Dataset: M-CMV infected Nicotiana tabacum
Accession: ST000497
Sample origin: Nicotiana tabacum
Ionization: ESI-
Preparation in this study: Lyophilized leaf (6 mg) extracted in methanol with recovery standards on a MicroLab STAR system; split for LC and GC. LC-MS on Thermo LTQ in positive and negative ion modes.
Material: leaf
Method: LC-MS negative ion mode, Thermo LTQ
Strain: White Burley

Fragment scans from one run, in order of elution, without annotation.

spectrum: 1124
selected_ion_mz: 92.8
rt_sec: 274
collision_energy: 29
masses: [91.9, 92.8]
heights: [125, 999]

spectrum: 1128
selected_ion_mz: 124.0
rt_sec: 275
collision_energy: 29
masses: [59.7, 61.7, 79.1, 79.8, 81.0, 90.8, 91.8, 92.8, 96.9, 104.7, 105.8, 123.8]
heights: [112, 999, 173, 502, 64, 133, 35, 44, 38, 161, 33, 740]

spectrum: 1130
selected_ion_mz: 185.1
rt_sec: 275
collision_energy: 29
masses: [90.8, 91.7, 92.8, 115.8, 120.8, 121.9, 122.9, 123.9, 124.9, 139.9, 140.9, 145.8, 146.9, 148.0, 154.1, 165.8, 166.8, 184.9]
heights: [221, 207, 297, 235, 173, 320, 160, 172, 245, 265, 465, 337, 629, 167, 175, 964, 999, 599]

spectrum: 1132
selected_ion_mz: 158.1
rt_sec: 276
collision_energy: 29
masses: [112.9, 128.9, 158.1]
heights: [11, 5, 999]

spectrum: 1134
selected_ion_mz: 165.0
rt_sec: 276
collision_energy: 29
masses: [60.9, 73.7, 74.8, 86.9, 92.9, 100.0, 100.8, 101.9, 102.9, 120.8, 131.9, 133.0, 134.1, 136.1, 136.9, 146.8, 148.8, 164.9]
heights: [117, 399, 210, 120, 306, 143, 323, 395, 212, 422, 208, 589, 148, 296, 978, 991, 999, 510]

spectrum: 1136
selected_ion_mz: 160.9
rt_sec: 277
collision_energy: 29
masses: [58.7, 70.9, 72.9, 82.8, 84.8, 88.9, 96.9, 98.7, 100.9, 112.9, 114.9, 116.7, 129.8, 131.0, 132.1, 132.9, 142.9, 161.0]
heights: [64, 49, 138, 77, 66, 140, 122, 97, 342, 249, 151, 999, 84, 441, 38, 385, 162, 202]

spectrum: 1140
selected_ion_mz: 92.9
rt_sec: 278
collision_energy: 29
masses: [72.9, 73.9, 92.8]
heights: [2, 2, 999]

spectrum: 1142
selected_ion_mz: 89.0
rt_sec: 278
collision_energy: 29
masses: [87.8, 88.8]
heights: [159, 999]

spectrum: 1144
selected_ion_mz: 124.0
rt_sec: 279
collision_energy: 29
masses: [59.7, 61.8, 79.6, 90.8, 92.8, 94.7, 96.8, 104.9, 123.9]
heights: [78, 623, 515, 52, 26, 27, 48, 90, 999]

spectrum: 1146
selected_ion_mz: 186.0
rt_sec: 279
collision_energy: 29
masses: [90.8, 91.9, 92.8, 115.9, 116.9, 121.8, 122.9, 123.9, 125.0, 140.9, 146.0, 147.0, 147.9, 154.8, 166.0, 166.9, 167.9, 186.2]
heights: [254, 373, 366, 139, 156, 160, 160, 501, 384, 259, 194, 513, 436, 119, 448, 999, 552, 445]

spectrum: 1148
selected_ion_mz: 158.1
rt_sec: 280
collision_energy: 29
masses: [112.9, 138.8, 158.0]
heights: [8, 8, 999]

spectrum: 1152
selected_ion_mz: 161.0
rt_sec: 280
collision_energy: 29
masses: [58.6, 72.8, 82.9, 84.9, 86.7, 88.8, 96.9, 98.9, 100.8, 102.8, 112.8, 114.8, 116.8, 129.8, 130.8, 132.8, 143.0, 160.9]
heights: [67, 197, 61, 75, 69, 162, 117, 64, 357, 54, 258, 119, 999, 78, 562, 366, 194, 210]
